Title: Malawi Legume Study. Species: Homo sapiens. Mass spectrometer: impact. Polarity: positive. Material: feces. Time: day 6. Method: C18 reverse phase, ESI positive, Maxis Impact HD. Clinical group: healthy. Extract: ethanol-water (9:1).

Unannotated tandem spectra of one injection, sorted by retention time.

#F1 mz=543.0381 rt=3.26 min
m/z:
149.0172 150.0613 175.1314 178.1729 187.1446 229.1390 231.0847 233.9463 237.1077 237.9451 242.1438 243.9117 251.0104 251.0871 265.0017 266.0131 277.0043 284.9325 293.9883 295.9554 311.9996 313.9986 355.9710 357.0019 357.9634 358.9572 394.7729 398.3747 441.1237 470.9070 481.0671 482.5378 492.2965 502.0643 506.9986 543.0395
Relative:
10 12 9 11 9 9 9 10 13 9 10 10 10 9 18 14 12 8 27 13 35 14 100 12 27 8 8 8 9 9 12 10 11 12 9 18

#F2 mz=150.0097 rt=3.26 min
m/z:
77.0383 105.0314 106.0355 107.0653 122.0185 123.0210
Relative:
37 100 21 18 19 26

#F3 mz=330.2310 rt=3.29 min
m/z:
109.1105 112.9936 127.1078 130.0443 148.0607 149.0384 149.0598 152.0221 184.0081 195.0294 195.1208 204.8649 214.0831 232.9308 239.1427 246.9376 259.1076 261.0359 263.0813 294.1307 313.1262 315.1227 325.9777 328.6732 330.2274
Relative:
4 3 2 4 2 7 100 3 3 3 2 2 3 3 2 3 3 2 3 3 2 2 2 3 18

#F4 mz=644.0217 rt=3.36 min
m/z:
86.0966 149.0630 173.0732 191.0123 191.0857 197.1022 197.1353 248.9352 304.8543 332.9412 341.2174 356.0685 356.8132 364.0336 366.7602 371.0877 401.8423 447.4347 448.2179 457.0463 474.9749 477.9511 479.9975 483.1213 500.0038 516.9449 522.2358 524.9628 536.9709 544.2377 544.4553 554.6052 570.0789 622.0226 641.0063 641.3286
Relative:
21 24 23 20 23 24 25 29 29 20 19 32 34 19 23 25 30 24 27 20 20 20 20 22 20 20 22 25 21 39 24 20 21 26 100 21

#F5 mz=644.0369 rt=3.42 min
m/z:
175.0001 185.0991 220.0585 224.9899 241.0260 277.1150 289.0424 297.1672 330.1633 330.2030 331.1473 361.4091 385.0950 398.9383 412.0624 478.0271 496.0838 497.2635 517.0332 519.9771 525.0917 527.2305 540.6602 542.9896 594.9786 601.9449 602.5496 616.9850 622.0375 629.3350 638.3975 640.9930 641.2221 641.3600 641.4524 641.4913
Relative:
35 44 31 44 34 47 31 31 34 44 35 44 62 51 37 62 31 43 31 34 35 35 41 41 34 31 38 31 47 37 31 100 46 40 40 35

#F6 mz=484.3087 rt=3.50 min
m/z:
99.9854 116.0014 125.0314 126.0782 129.1004 140.0645 154.0846 177.0119 180.9231 207.9570 216.1474 257.0862 263.0833 269.1865 289.1170 301.2404 307.0144 335.1694 337.1058 339.1287 345.1896 346.2660 373.2331 382.8944 391.0993 401.1372 420.2702 426.0188 438.2983 446.0742 454.0188 464.0489 477.5831 477.7354 482.7758 484.3094
Relative:
7 8 6 8 6 6 8 12 9 11 7 7 8 9 12 8 8 9 20 8 8 7 9 8 7 8 8 10 7 7 16 10 11 10 9 100

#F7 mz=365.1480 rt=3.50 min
m/z:
105.0248 149.0175 156.0752 156.1061 173.0183 195.0769 202.0655 204.1183 206.9386 219.0504 222.0225 232.1115 253.1726 260.9600 267.1405 276.1167 278.9664 279.0868 284.7242 285.0370 294.2392 296.8511 302.9495 303.1774 305.1364 307.1519 313.3382 318.1629 320.9472 331.1456 335.1973 338.8020 354.1412
Relative:
46 54 56 100 79 82 72 77 59 64 49 54 62 49 74 49 72 44 62 49 67 46 62 46 95 87 46 46 69 46 46 54 62

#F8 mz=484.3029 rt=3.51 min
m/z:
84.0824 95.0521 117.0738 149.1310 157.0629 174.0255 179.0166 209.8263 238.1803 267.0295 303.1793 306.7885 316.0569 330.0383 338.0609 338.1088 355.2239 359.1689 383.1003 386.0165 399.7452 402.0310 403.0226 407.2064 409.0623 415.1492 420.5138 426.1448 439.1193 443.4157 445.2006 462.9608 468.2403 482.1488 482.2944 484.3069
Relative:
7 6 10 7 7 7 7 11 8 7 6 8 7 8 6 8 6 6 7 7 9 7 6 7 9 6 7 11 10 7 6 7 8 11 6 100

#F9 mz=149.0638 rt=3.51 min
m/z:
88.0153 99.0013 105.0334 110.0601 122.0183 137.0459 144.9728
Relative:
8 11 100 9 11 18 10

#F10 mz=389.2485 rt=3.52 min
m/z:
112.9722 116.0745 118.9902 120.9795 124.0775 149.0632 162.0965 175.0799 179.0130 201.1161 205.0379 215.0081 220.0198 240.0504 241.0345 244.9286 245.1429 252.0308 253.1296 254.1694 260.0878 269.0953 283.9677 328.0072 331.9048 331.9622 332.8067 349.0113 355.1506 358.0068 360.0311 361.9998 387.1681 387.2357 387.2900 389.2491
Relative:
4 4 4 5 4 5 4 3 4 3 4 4 5 3 3 4 4 3 4 4 4 3 5 4 5 5 4 4 4 5 4 5 4 7 9 100

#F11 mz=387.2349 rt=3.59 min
m/z:
115.0735 116.0079 122.1026 125.0605 130.1295 131.9276 136.0598 155.0787 157.0935 189.1191 193.0503 199.9861 209.0506 214.9222 219.0928 220.0457 237.1125 251.1451 266.1172 276.0141 283.0199 294.9898 306.6641 311.1938 318.0092 329.1392 334.1574 343.1943 343.2484 353.2514 365.0475 367.2218 368.1832 371.2525 380.1628 387.2348
Relative:
11 13 10 11 21 11 14 11 12 13 11 10 11 10 16 15 15 13 11 12 12 15 15 15 13 12 11 13 10 43 14 10 10 46 14 100

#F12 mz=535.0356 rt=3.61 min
m/z:
142.0655 144.0835 182.9419 183.9516 184.9533 185.9550 188.0738 189.0777 191.9750 199.9718 201.9631 233.0024 260.9889 277.9791 278.9861 290.9854 293.9573 294.9570 300.9950 301.9888 302.9464 302.9879 303.9903 304.9881 311.9674 313.9795 319.9930 320.9986 346.9811 347.9691 348.9753 349.9751 350.9843 401.3091 533.0371 535.0356
Relative:
2 6 3 17 3 2 28 5 2 2 15 6 3 3 11 5 9 3 5 7 4 100 14 6 6 3 6 6 6 5 42 12 4 3 7 98

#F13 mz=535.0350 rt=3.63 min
m/z:
142.0688 144.0826 183.9508 188.0476 188.0743 189.0795 190.0665 201.9623 202.9647 209.9866 249.9655 253.9552 277.9723 278.9894 293.9608 294.9637 299.9806 300.9926 301.9801 302.9477 302.9904 303.9901 304.9893 305.9869 311.9659 313.9828 319.9898 320.9997 321.9973 346.9822 347.9685 348.9762 349.9811 401.3031 533.0373 535.0353
Relative:
1 3 8 1 20 2 2 10 2 1 2 1 2 3 5 2 2 4 3 2 42 10 3 1 3 1 10 1 2 3 5 26 7 1 8 100

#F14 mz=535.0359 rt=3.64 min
m/z:
127.0277 137.0958 140.0706 142.0674 144.0830 181.9525 183.9534 185.9460 188.0749 190.0660 200.9547 201.9595 229.0166 267.9713 277.9786 278.9892 293.9594 300.9873 301.9771 302.9892 303.9942 306.6699 311.9629 313.9613 319.9932 337.1080 346.9798 347.9658 348.0071 348.9753 349.9849 350.9709 373.2800 447.2672 533.0426 535.0347
Relative:
2 4 2 6 3 2 11 3 14 3 3 5 2 3 3 5 5 5 5 49 10 2 8 2 11 7 4 3 2 34 3 5 2 3 8 100

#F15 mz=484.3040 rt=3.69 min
m/z:
159.0229 163.0058 175.1147 180.9955 185.1303 188.1458 201.0394 207.1400 209.1293 212.9318 218.1032 267.0626 271.1113 271.1570 299.1294 299.2216 304.9497 314.3159 317.2222 337.0638 337.1070 338.2676 340.1265 349.2030 354.9025 357.2207 401.2712 410.7827 419.1801 430.0116 444.1652 452.2224 454.9895 465.2956 482.2894 484.3105
Relative:
7 9 5 6 5 5 7 7 5 5 5 5 7 6 6 5 5 6 5 6 17 7 7 6 5 5 7 7 5 7 5 7 6 5 9 100

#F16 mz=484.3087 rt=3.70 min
m/z:
97.9890 120.0815 148.0007 157.9676 160.0947 166.0270 167.0851 176.9769 181.0799 186.1326 188.1447 194.1156 197.0135 208.0835 208.1244 215.0252 233.1389 248.0266 309.1711 313.2440 318.8949 322.9835 324.1898 337.1064 338.1191 355.6558 365.1469 385.1081 406.2794 419.0681 422.9369 438.0594 442.3146 457.5119 482.2370 484.3105
Relative:
9 9 8 9 9 12 8 8 9 12 14 13 21 8 8 14 9 8 12 10 9 8 9 26 10 9 9 10 8 13 8 8 11 12 13 100

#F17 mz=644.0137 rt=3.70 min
m/z:
164.9871 168.0703 183.1208 206.0839 225.0118 267.9444 270.8693 277.0485 284.9372 286.9330 293.9543 325.2478 348.0895 356.2080 368.1004 374.9869 388.4556 419.0771 438.1025 484.0347 488.1372 515.9454 519.2735 521.7226 523.7485 525.9741 526.9873 544.9839 546.2637 565.2387 595.3578 602.0142 612.4290 640.8898 640.9960 644.0127
Relative:
5 6 5 7 5 6 6 7 6 6 7 6 5 8 6 7 6 6 7 5 6 8 6 6 5 5 5 8 8 7 5 13 7 8 12 100

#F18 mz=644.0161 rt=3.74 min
m/z:
104.0712 136.1099 142.0107 159.0913 166.9158 192.8549 205.9833 234.9913 253.1973 255.0875 290.0150 303.0004 324.9323 332.9879 337.1145 354.1303 391.2288 414.1645 455.7288 473.1602 475.1121 502.2455 503.2321 504.2461 521.9540 525.0453 538.1488 564.0740 584.1608 600.0792 602.4890 605.2902 641.0112 641.5184 642.3987 644.0130
Relative:
4 4 7 4 4 6 4 6 4 6 4 5 5 4 6 4 5 5 4 7 5 7 4 4 5 6 5 4 5 4 5 5 10 4 8 100

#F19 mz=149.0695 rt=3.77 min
m/z:
77.0379 99.0428 104.0099 105.0351 106.0343 122.0219 124.0165 134.0085
Relative:
20 17 17 100 17 30 13 18

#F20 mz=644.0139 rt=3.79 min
m/z:
97.0667 164.9917 191.0770 214.9599 219.1138 253.0270 277.0576 306.9432 309.1887 327.1750 337.1084 344.8167 347.0410 355.1624 359.9102 393.4745 398.8978 404.9463 410.1817 419.8747 422.9880 457.8578 475.8602 496.0270 499.0714 501.1658 519.1635 525.6899 550.6920 581.9766 582.0341 602.0272 619.2453 641.0007 641.3773 644.0112
Relative:
5 6 5 4 6 5 6 7 6 5 5 5 6 5 5 6 6 5 5 6 5 8 7 6 5 6 6 7 5 5 6 9 5 11 5 100

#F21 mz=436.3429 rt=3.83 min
m/z:
140.9961 149.1343 159.1127 178.0765 190.0428 195.0417 197.1411 203.9801 225.1591 246.0092 253.2000 255.2136 273.0943 283.2092 293.0523 301.0300 316.9817 324.1176 330.0134 335.1674 337.0978 338.1028 362.2602 364.1816 368.2589 369.0172 373.1174 382.3120 392.0222 398.2701 400.3255 401.3191 410.0211 418.3422 419.3300 436.3383
Relative:
6 6 9 6 6 6 8 7 6 9 9 9 6 7 8 6 6 8 6 6 9 11 6 7 7 7 6 31 9 6 26 10 7 21 7 100

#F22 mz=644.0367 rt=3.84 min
m/z:
157.0997 161.1355 176.9486 179.1458 192.1028 225.1622 275.0119 288.0160 299.1324 311.1068 340.1092 394.1268 397.1753 427.1880 434.1455 445.2274 469.3671 480.0026 481.1776 481.2431 482.9634 487.2281 489.2259 493.4921 535.2260 537.7256 593.9086 598.0334 602.0189 606.0696 606.1252 609.3064 622.0284 622.1232 641.0046 642.0100
Relative:
37 40 37 35 35 43 38 34 35 38 35 40 37 35 35 31 38 34 31 40 51 35 37 34 52 35 34 34 57 37 32 32 54 32 100 35

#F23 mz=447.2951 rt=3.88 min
m/z:
125.0977 132.0995 145.0333 167.0251 171.1054 176.0721 179.8405 188.0686 189.0462 206.9917 211.0873 214.1713 217.0944 243.0454 247.9912 265.0302 266.1525 276.9089 290.8585 293.2492 369.9192 379.2155 393.9793 399.1082 404.6804 406.2475 407.0573 408.4692 413.2797 422.0624 425.0761 431.3225 440.0105 445.2350 445.2978 447.2902
Relative:
4 3 5 4 3 4 5 4 5 3 4 4 3 4 3 3 4 4 5 5 3 4 3 6 4 5 3 4 3 5 4 6 3 11 3 100

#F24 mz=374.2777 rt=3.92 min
m/z:
95.0852 119.0854 131.0858 133.1015 145.1015 147.1143 157.1028 159.1179 173.1337 185.1343 187.1469 193.1234 199.1497 201.1660 213.1647 227.1408 241.1959 245.1551 247.1667 259.1729 261.1867 274.1862 287.2060 319.2444 337.2545 355.1862 355.2631 356.2661 357.2662 374.2743
Relative:
4 4 2 4 5 4 2 6 3 4 2 2 4 2 9 2 2 4 3 4 2 2 3 3 5 2 100 23 4 7

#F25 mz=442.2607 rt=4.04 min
m/z:
85.0245 86.0951 117.0692 119.0885 132.0895 135.0712 141.0701 142.9375 146.1045 147.0591 147.0864 161.1308 173.0810 179.0641 194.0907 199.0413 212.0959 229.0615 229.1720 251.1655 253.0327 262.0489 284.9015 297.1988 311.0113 313.0735 318.6654 338.1106 365.9423 373.4575 385.9327 390.3000 399.0628 399.6523 422.4008 442.2609
Relative:
8 7 8 11 8 9 7 9 13 7 7 14 10 8 10 8 7 8 10 7 7 7 9 7 7 10 9 7 8 7 8 8 9 7 8 100

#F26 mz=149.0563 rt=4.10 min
m/z:
95.0511 97.9865 105.0332 123.0768 144.9802
Relative:
11 9 100 14 14

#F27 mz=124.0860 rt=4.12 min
m/z:
83.0791 101.0287 107.0593 124.0859
Relative:
9 8 10 100

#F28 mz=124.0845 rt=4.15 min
m/z:
83.0609 99.9510 102.9679 117.9581 124.0863
Relative:
7 7 10 8 100

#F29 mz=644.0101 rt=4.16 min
m/z:
149.0618 159.0063 159.1179 177.0224 219.0209 222.9717 228.9767 233.1716 251.1743 258.2704 259.0848 277.0818 300.1057 303.3690 314.9796 319.3598 324.8539 326.1694 327.0978 328.1229 342.1631 395.2206 407.0548 413.2910 419.8026 437.1345 459.4998 495.2345 510.1871 529.7213 598.0719 641.0020 641.2117 641.3690 641.5178 644.0073
Relative:
5 5 5 6 7 7 5 5 5 7 5 9 5 5 5 5 6 5 6 5 6 9 7 5 6 5 5 5 5 5 5 9 6 5 8 100

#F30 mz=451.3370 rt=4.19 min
m/z:
95.0599 103.0529 112.0878 117.0140 121.0991 126.0158 133.1049 136.0892 137.0887 139.1120 139.9097 140.0697 154.1009 155.0940 162.0679 162.1167 182.0718 187.1476 201.0085 219.1396 239.9354 281.2321 332.1219 353.2483 367.0043 392.2982 399.2808 408.1179 408.3236 415.3223 416.3376 432.2523 433.3300 434.3415 437.3133 451.3370
Relative:
15 8 13 10 13 9 12 11 9 18 11 8 27 8 11 8 10 13 8 9 8 16 8 10 10 14 9 11 10 9 11 9 21 9 10 100

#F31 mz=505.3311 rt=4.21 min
m/z:
129.0678 159.1024 161.0044 172.9688 174.0262 175.0925 200.0873 259.1198 274.1543 275.1792 289.1376 290.0358 295.2504 296.0603 323.1039 329.1382 336.8012 343.2043 345.1745 370.1407 384.1902 387.0333 408.1360 409.1792 423.1914 425.0434 428.2260 442.6613 443.7831 461.9346 463.2306 487.1624 503.1997 503.2958 503.7725 505.3345
Relative:
7 4 6 3 6 5 4 3 6 4 6 4 5 4 5 4 4 4 4 4 4 4 5 4 5 3 4 4 6 4 6 4 4 5 5 100

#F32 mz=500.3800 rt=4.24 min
m/z:
90.9774 109.1029 117.0890 118.0902 119.0900 125.0195 131.0002 133.1025 144.0959 160.1051 175.1319 184.0533 205.0629 215.0336 233.1767 272.2002 275.1321 277.0271 288.9324 291.2106 305.1890 313.2738 331.1341 342.1295 349.2644 380.8243 383.2971 399.3138 404.1570 408.0660 418.4567 419.3274 427.0967 483.3535 484.3580 500.3752
Relative:
18 18 82 18 17 19 17 17 23 27 39 22 18 25 49 17 18 25 18 28 22 59 25 19 18 26 23 18 24 19 24 19 31 65 100 54

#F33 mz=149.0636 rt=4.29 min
m/z:
91.0568 98.9749 99.0017 105.0343 106.0443 144.9227
Relative:
27 19 21 100 34 15

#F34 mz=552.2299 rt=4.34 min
m/z:
119.0875 136.9189 140.0689 148.1230 164.1519 169.0329 175.1445 192.1110 220.9717 231.0948 251.0929 255.0458 255.0861 279.8190 280.1916 306.9705 337.1037 346.6890 395.2237 413.1072 413.2407 414.2384 422.4172 431.2495 432.2401 449.2591 493.1911 510.2111 511.2024 512.2047 513.2000 529.2133 530.2183 531.2138 533.2202 547.2232
Relative:
5 9 6 6 5 7 8 5 7 5 6 5 6 5 6 5 8 5 17 5 41 18 6 27 6 6 18 6 36 9 7 100 30 21 7 8

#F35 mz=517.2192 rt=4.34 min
m/z:
115.0789 119.0851 142.9379 144.9304 149.1365 160.9470 165.0364 173.0729 177.0173 179.0066 190.0663 191.1756 215.0235 217.1963 231.9698 233.0804 236.9265 256.9875 287.8693 303.1636 382.9967 389.1622 391.2116 410.1951 423.2811 427.1194 445.0117 450.5383 466.6545 472.1882 475.2679 488.2572 513.1777 514.0475 515.2839 517.2255
Relative:
8 6 100 8 10 7 7 9 8 6 13 6 9 7 8 12 8 6 7 8 8 10 9 13 10 19 7 9 9 7 8 8 7 13 12 97

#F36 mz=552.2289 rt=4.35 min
m/z:
147.1177 163.1487 231.1721 239.0650 269.1105 272.9936 307.1602 331.1680 361.0601 363.0655 385.0989 395.2259 396.2234 408.6567 413.2375 413.3094 414.2414 415.2335 429.2303 430.9616 431.2569 432.2198 432.2531 449.2632 450.2579 493.1077 493.1938 494.1730 496.2125 511.2049 512.2059 529.1530 529.2155 530.2171 531.2119 532.2041
Relative:
3 4 3 3 3 5 4 4 3 4 3 34 3 4 29 3 14 5 3 3 9 3 5 8 4 4 30 3 4 22 14 4 100 27 11 5

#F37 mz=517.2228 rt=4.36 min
m/z:
82.0281 85.0632 140.0793 142.9388 142.9818 161.1304 176.0440 195.1288 201.1567 204.0861 228.1777 250.9289 251.1456 265.1088 278.1462 285.9040 295.1555 326.9557 339.2563 343.0959 344.0824 357.2838 383.9236 387.1931 391.0898 414.2469 419.0155 424.1328 437.0912 448.3046 463.7949 466.2765 476.2615 479.0929 493.5521 517.2207
Relative:
4 5 4 100 3 3 4 3 4 3 3 4 3 4 5 4 4 5 3 3 3 10 3 4 4 4 6 6 3 3 4 4 4 3 4 53

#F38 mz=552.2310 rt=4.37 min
m/z:
107.0842 142.9492 148.0098 190.9572 215.1792 237.0791 239.9964 253.2082 272.9928 293.1392 308.0763 320.1598 331.0526 376.2364 395.1584 395.2273 396.2218 407.0517 413.2371 414.2419 431.2460 432.2507 449.2556 493.1931 494.1992 495.2050 496.2120 511.2001 512.2167 513.1924 529.1315 529.2139 530.2217 531.2158 533.2055 547.2180
Relative:
4 5 4 9 6 5 4 5 8 4 5 4 6 4 5 24 7 6 63 19 37 10 6 26 16 9 5 39 6 9 6 100 36 17 9 9

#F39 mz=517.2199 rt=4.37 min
m/z:
137.0946 142.9087 142.9392 154.9142 160.9496 175.1518 197.0119 197.0777 211.0950 223.1506 226.0201 229.1600 238.2556 267.0339 287.9499 295.0116 301.0854 321.1761 336.9283 359.2989 391.0793 402.3163 404.8990 412.9872 414.9033 417.2412 435.2651 444.9546 455.0044 456.1233 484.3199 498.0594 514.3305 515.2355 515.3226 517.2207
Relative:
6 9 100 5 8 6 5 5 6 6 4 5 26 8 7 5 5 6 10 9 6 5 6 4 5 8 8 4 4 5 6 5 7 9 7 48

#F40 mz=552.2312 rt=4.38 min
m/z:
135.1152 154.9301 185.0737 249.0622 283.1225 305.1434 349.1738 357.2869 358.9755 378.1132 393.2095 395.2310 396.2325 413.2384 414.2435 429.1251 431.2471 432.2462 449.2593 450.2635 451.2604 463.9521 493.1894 494.1951 495.1882 496.2016 511.2016 512.2130 513.2052 518.0920 529.2144 530.2175 530.2839 531.2254 532.2265 552.2382
Relative:
3 3 3 4 3 3 3 5 3 3 5 17 6 55 13 4 27 3 7 3 3 3 20 3 5 3 40 9 6 4 100 39 3 14 6 5
